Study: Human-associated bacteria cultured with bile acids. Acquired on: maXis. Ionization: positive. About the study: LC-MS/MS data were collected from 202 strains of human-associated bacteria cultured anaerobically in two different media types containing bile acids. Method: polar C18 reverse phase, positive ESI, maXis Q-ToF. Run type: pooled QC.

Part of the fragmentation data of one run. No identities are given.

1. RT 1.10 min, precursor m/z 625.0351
393.9710=3
413.9776=3
455.9891=3
475.9958=3
477.9895=5
540.0060=15
541.0088=2
558.0161=5
622.0289=100
623.0316=20

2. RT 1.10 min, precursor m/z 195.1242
107.0475=31
108.0521=8
117.0353=8
118.9693=8
124.1120=10
135.0437=100
136.0488=27
138.9489=7
139.0381=8
148.0736=8
180.9126=17
186.8945=7
188.1130=6
193.1408=9

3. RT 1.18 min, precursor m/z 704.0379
256.0959=7
278.8683=11
326.9064=8
347.0287=11
380.2997=8
414.9719=11
434.8398=17
504.8712=13
576.7106=7
602.0323=42
622.0296=19
644.0106=100
645.0094=14
656.6622=11

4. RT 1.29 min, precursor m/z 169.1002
84.9595=100
90.9050=7
129.9338=5
131.9534=6
139.0970=6
141.9803=9
150.0962=7
169.1028=11

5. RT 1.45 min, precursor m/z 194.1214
82.9435=5
84.9619=6
107.0494=41
108.0530=8
114.9715=13
116.9299=7
118.0367=6
118.0591=7
118.9457=6
135.0449=100
151.9386=9
172.9463=7
176.9219=8
182.9119=7

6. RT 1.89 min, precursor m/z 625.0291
393.9719=3
413.9751=2
415.9763=2
455.9851=3
475.9944=3
477.9878=5
540.0062=14
558.0182=4
622.0287=100
623.0324=18

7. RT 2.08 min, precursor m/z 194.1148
77.0436=9
82.9345=7
93.0684=7
96.9727=7
97.0609=7
107.0483=56
108.0528=21
121.0270=7
127.0063=19
131.9722=8
134.9474=6
135.0435=100
140.9512=6
180.9079=6

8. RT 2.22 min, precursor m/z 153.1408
82.0295=8
82.0653=9
85.0414=8
92.9015=7
96.0812=14
106.0692=7
118.9195=13
120.0504=11
123.0131=10
125.0670=8
126.0910=8
134.9405=9
151.0330=8
153.1401=100

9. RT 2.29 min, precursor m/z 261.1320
97.0150=14
146.1024=15
153.0241=11
164.9207=11
172.9580=14
175.0635=12
179.8883=13
187.0772=10
210.9243=15
242.9506=10
243.1227=10
245.0024=11
247.0262=10
261.1288=100

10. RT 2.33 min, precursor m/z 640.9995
80.9486=12
231.0550=10
342.1056=11
384.4250=11
409.8584=10
424.8501=10
470.0190=12
478.8406=11
496.8117=12
555.6313=14
572.3532=10
581.7654=11
602.0211=100
603.0165=10

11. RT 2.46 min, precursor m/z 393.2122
86.0937=7
113.9880=7
142.9602=8
184.9873=8
186.0394=8
249.9720=8
264.8004=7
270.0627=8
289.0103=8
296.0129=11
310.1556=9
327.1666=7
373.1350=8
393.2107=100

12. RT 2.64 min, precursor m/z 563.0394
92.0502=3
108.0458=8
156.0111=18
271.0316=13
279.0940=6
293.0142=100
294.0182=9
295.0118=12
308.9807=7
309.9778=3
311.0242=4
326.9936=6
345.0002=16
363.0083=14

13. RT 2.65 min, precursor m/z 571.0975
279.0928=3
293.0152=15
294.0179=2
301.0738=100
302.0759=15
303.0706=5

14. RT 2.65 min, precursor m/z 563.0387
124.0868=9
156.0123=21
186.0307=7
204.0423=17
271.0324=18
279.0906=30
293.0143=100
294.0155=16
295.0120=10
308.9783=12
310.9793=5
326.9929=29
344.9986=18
363.0081=20

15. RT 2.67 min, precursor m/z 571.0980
124.0876=3
146.0700=3
186.0352=3
204.0459=3
226.0256=3
279.0920=9
293.0135=14
301.0742=100
302.0777=14
303.0729=5

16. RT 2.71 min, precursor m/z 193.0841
79.0534=5
80.9452=6
93.0515=6
94.0304=5
96.0231=8
107.0484=52
108.0502=5
112.9528=5
130.0657=5
135.0446=100
137.0975=6
142.9461=6
160.9119=6
180.9095=6

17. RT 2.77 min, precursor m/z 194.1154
84.9607=12
97.9895=4
98.9876=6
107.0502=100
107.9307=5
108.0487=4
111.0798=6
125.1175=6
135.0074=5
135.0442=74
136.0476=5
136.1062=5
148.0372=4
162.8983=4

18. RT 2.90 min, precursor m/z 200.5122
92.0484=70
107.0612=55
108.0458=63
110.0619=21
117.9370=22
128.9492=17
140.0245=16
141.9325=21
156.0146=58
157.0138=26
159.9703=14
167.9604=14
170.9878=14
185.9733=100

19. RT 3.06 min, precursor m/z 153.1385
76.9275=12
90.9453=8
95.0435=8
96.0795=9
107.0456=5
112.1124=9
112.9927=9
114.9634=9
125.1096=10
126.0742=16
134.0959=9
134.9395=12
138.0646=13
153.1389=100

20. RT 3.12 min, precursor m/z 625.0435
393.9716=4
455.9861=2
475.9952=4
477.9884=5
540.0068=12
558.0171=4
622.0288=100
623.0325=19

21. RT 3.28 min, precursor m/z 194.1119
81.0009=6
89.0398=9
103.0579=11
106.0723=8
107.0492=83
119.0147=6
131.9743=6
135.0454=100
136.0471=20
137.1049=7
148.9747=6
160.0656=7
167.0553=11
169.1336=7

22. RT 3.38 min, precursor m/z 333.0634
99.9890=11
127.9844=11
130.9676=9
135.0026=12
136.9357=8
140.0198=10
168.9569=11
190.0798=8
194.8691=11
259.0189=8
297.0536=9
303.0034=8
314.8920=9
333.0654=100

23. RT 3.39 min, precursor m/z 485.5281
125.9912=10
149.0326=11
212.0549=12
231.8181=12
243.9661=12
300.9259=11
311.0821=11
319.9046=10
328.7017=12
349.0265=15
355.0478=26
368.0427=10
385.0481=100
388.0422=18

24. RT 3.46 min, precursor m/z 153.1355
82.0288=8
90.9025=10
95.0506=13
96.0470=10
105.0487=9
105.0733=12
109.0857=7
111.0531=8
112.0983=7
123.0761=9
127.0834=10
153.1392=100

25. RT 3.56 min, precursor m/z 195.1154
91.0530=10
92.9007=6
98.9741=6
107.0502=68
107.9611=9
113.0695=8
120.9356=8
128.9923=9
135.0442=100
136.0752=10
148.0882=8
169.1323=6
174.9705=7
195.1115=6

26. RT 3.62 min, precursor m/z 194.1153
83.0842=5
84.9593=5
95.0481=7
105.0689=8
107.0483=49
117.9372=5
131.9265=5
135.0074=6
135.0443=100
160.9099=6
167.0614=5
169.0304=7
178.9999=6
179.1268=10

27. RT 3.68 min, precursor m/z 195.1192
83.9228=4
84.9603=4
91.0237=4
94.0645=5
107.0487=33
128.0656=6
134.9990=6
135.0434=100
136.0505=10
172.9464=5
174.8735=4
187.0014=10
187.0686=5
195.1192=4

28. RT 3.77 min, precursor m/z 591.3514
91.0549=3
105.0693=4
117.0707=3
233.1332=17
234.1399=3
278.1907=100
279.1937=25
280.2003=2

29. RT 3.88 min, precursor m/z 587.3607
117.0726=14
118.0720=15
137.0663=11
179.0829=16
191.0843=29
233.1331=100
235.0036=10
270.9418=11
294.1873=45
295.1833=19
296.1928=11
467.9948=12
540.0174=15
558.0208=35

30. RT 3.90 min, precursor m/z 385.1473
98.9829=10
174.0309=10
174.9662=8
198.1040=100
199.1082=24
200.1194=23
203.8902=9
204.0454=9
205.0334=10
214.0997=64
230.8953=14
260.0254=8
262.0735=15
294.9810=10

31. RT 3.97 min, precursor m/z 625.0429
393.9697=3
475.9947=3
477.9912=3
540.0065=11
541.0109=2
558.0164=5
622.0292=100
623.0322=19

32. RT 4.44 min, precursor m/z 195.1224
77.0369=11
89.9430=10
91.0524=21
107.0494=83
108.0525=13
113.9995=13
135.0462=100
136.0453=16
146.0866=12
150.8711=12
152.8739=12
163.1101=10
182.9993=14
191.0354=12

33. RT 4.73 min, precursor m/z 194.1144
82.9351=4
82.9813=7
90.9030=8
101.9706=5
107.0502=49
113.9096=5
119.0867=4
122.0860=6
133.0688=7
135.0435=100
135.0929=5
136.0534=11
137.0276=5
189.0430=4

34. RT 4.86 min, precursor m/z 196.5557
84.9608=38
88.9909=56
91.0531=30
112.9926=25
116.9982=25
122.0601=28
126.9539=31
128.0695=47
130.9317=24
135.0441=100
136.0464=26
154.0757=31
159.0251=28
174.9721=31

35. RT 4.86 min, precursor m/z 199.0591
85.9415=58
88.9892=86
91.0532=80
98.0597=57
112.9551=70
122.9403=51
128.9505=100
137.8914=66
154.0801=57
158.9724=57
169.0775=93
174.9931=65
177.0222=55
184.1111=94

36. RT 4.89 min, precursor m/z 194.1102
84.9600=10
86.8661=8
93.0716=5
107.0501=61
107.0861=5
113.9112=5
124.0077=6
124.1160=6
133.0285=5
135.0448=100
140.9924=6
151.9824=6
174.0232=10
190.9493=5

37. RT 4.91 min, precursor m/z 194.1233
76.9313=7
85.9447=8
105.0685=8
107.0480=32
108.0527=11
109.0564=6
127.0385=7
128.9633=6
133.9599=10
135.0437=100
136.0481=13
149.0126=7
168.9454=6
187.0318=7

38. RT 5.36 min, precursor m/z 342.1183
212.1111=4
268.0977=100
269.1024=21
286.1141=5
305.0829=3
314.0878=12
319.0995=7
327.0826=3
328.1024=23
329.1079=3
333.1165=12
334.0937=3
340.1346=4
342.1174=21

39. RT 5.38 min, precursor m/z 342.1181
212.1069=6
268.0971=100
269.1010=16
286.1076=4
305.0809=2
313.1281=2
314.0853=8
319.1001=6
326.0494=3
327.0778=3
328.1027=17
333.1146=4
334.0977=3
342.1166=15

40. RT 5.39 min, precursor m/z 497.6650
268.0973=82
269.1013=13
286.1089=5
327.0842=16
328.0870=6
340.1009=8
341.0999=100
342.1005=26
343.0960=10
370.0756=26
371.0781=5
386.0694=22
387.0693=5
414.1005=4

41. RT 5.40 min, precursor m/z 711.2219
334.0931=3
336.1211=15
337.1267=6
388.0742=3
398.0920=73
399.0941=16
400.0983=2
416.1019=100
417.1071=15
418.1060=5

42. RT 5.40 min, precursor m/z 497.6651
268.0972=63
269.0981=11
286.1128=6
327.0819=22
336.1208=6
340.1018=10
341.0983=100
342.1051=19
343.1007=11
370.0728=16
372.0747=5
386.0686=20
388.0955=5
414.0998=7

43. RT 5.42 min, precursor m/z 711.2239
316.0887=3
334.0999=4
336.1216=7
337.1334=2
388.0714=3
398.0923=67
399.0934=16
400.0952=2
416.1026=100
417.1071=10
418.1130=5
420.1026=3
711.2209=3

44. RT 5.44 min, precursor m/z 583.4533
97.9919=2
174.9928=2
186.2207=3
268.2847=3
270.3156=100
271.2597=3
271.3168=18
309.9684=3
313.1336=4
336.1178=14
342.1125=2
364.1087=5
398.0995=4
558.0076=5

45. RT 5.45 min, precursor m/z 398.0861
268.1043=18
276.0896=31
280.0660=33
298.0746=14
316.0904=56
328.0827=12
333.9513=11
334.0983=100
335.0971=24
336.1198=38
337.1290=17
370.0641=16
388.0708=34
398.0910=84

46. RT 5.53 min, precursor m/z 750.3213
239.0871=6
336.1206=100
337.1278=25
387.0224=8
415.2067=7
423.1551=8
437.1862=24
438.1977=10
441.4604=7
497.1173=6
564.8946=7
568.4537=7
665.8997=7
678.6885=8

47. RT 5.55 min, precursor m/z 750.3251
129.0484=7
228.0155=8
268.1779=7
307.8642=8
330.9984=9
336.1217=100
337.1197=19
437.1974=41
439.2302=11
510.6537=9
532.7073=8
622.0267=7
643.9754=7
745.1875=10

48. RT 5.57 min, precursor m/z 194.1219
98.9994=6
107.0503=60
114.9518=7
118.9454=8
128.9474=6
135.0446=100
136.0518=7
136.0994=7
138.0962=8
142.0226=7
146.0707=7
149.9528=7
152.8994=8
194.1187=19

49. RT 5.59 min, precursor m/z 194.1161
77.0370=8
106.0456=8
107.0478=42
121.0310=8
122.0316=7
134.1026=8
135.0442=100
136.0515=12
145.0137=10
148.8974=8
168.9218=8
186.0374=8
192.1375=7
194.1168=8

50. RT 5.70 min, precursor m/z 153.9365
79.0540=100
82.0631=80
93.0204=48
96.0485=46
98.0582=43
107.0582=36
120.9061=51
125.0952=23
131.9711=54
137.0417=51

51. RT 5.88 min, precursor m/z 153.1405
90.9052=5
95.0846=7
96.0802=10
103.0246=9
112.9662=5
115.9461=3
115.9992=4
116.9290=4
125.1074=11
134.0144=8
138.0684=8
153.1378=100

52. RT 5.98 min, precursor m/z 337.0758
83.0838=89
85.1020=74
97.0644=81
111.1195=100
125.9847=74
136.0580=91
149.1302=77
191.1847=75
215.0818=74
219.8630=81
229.8611=81
271.1033=79
294.7328=91
311.8529=87

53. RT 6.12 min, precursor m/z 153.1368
90.0340=12
90.9005=13
92.9056=7
98.0875=10
99.0857=5
102.9651=12
108.9616=9
125.1039=6
131.9182=9
135.0302=12
136.0514=13
153.1383=100

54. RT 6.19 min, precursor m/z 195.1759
83.0480=11
93.0712=19
94.9470=12
107.0483=72
109.0640=10
116.9338=9
118.9685=10
124.0873=24
135.0439=100
136.0492=17
139.1110=68
140.1155=9
177.9122=9
178.9243=10

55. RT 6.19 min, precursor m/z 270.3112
102.1274=55
112.0987=16
130.0697=16
150.9426=19
175.0269=16
181.0282=14
186.2235=100
201.1178=23
213.1377=15
221.0456=16
222.1355=15
228.0614=15
230.7889=14
268.0851=14

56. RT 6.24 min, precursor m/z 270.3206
81.0663=18
86.9704=13
98.9746=15
102.1260=19
134.9472=20
135.1169=14
142.0737=14
175.0171=19
177.1329=16
186.2217=100
222.1512=19
227.1037=14
259.0997=14
268.1021=15

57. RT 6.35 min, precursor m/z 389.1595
91.0529=30
184.8913=16
211.0253=46
229.0352=94
247.0452=100
248.0415=13
249.0507=16
287.0550=57
288.0622=18
289.0586=12
305.0595=17
323.0820=58
324.0748=12
325.0677=12

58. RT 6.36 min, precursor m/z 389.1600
91.0537=46
211.0236=55
212.0306=13
229.0364=76
230.0399=15
247.0455=100
248.0418=24
269.0413=30
287.0537=47
288.0578=14
305.0644=24
323.0768=31
324.0781=33
325.0542=13

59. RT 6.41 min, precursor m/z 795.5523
140.0694=11
184.0731=32
226.9513=14
302.8471=11
359.1086=11
361.3322=11
427.0010=12
494.9012=15
538.5223=100
541.5043=11
556.0770=13
684.3949=13
714.9373=11
795.5442=67

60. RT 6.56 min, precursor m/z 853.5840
80.9490=10
115.9647=10
242.8352=10
310.8389=10
366.7585=11
458.6798=9
630.6326=17
670.5972=9
693.4233=9
715.3933=12
794.5984=29
795.0092=9
849.6658=9
853.5831=100
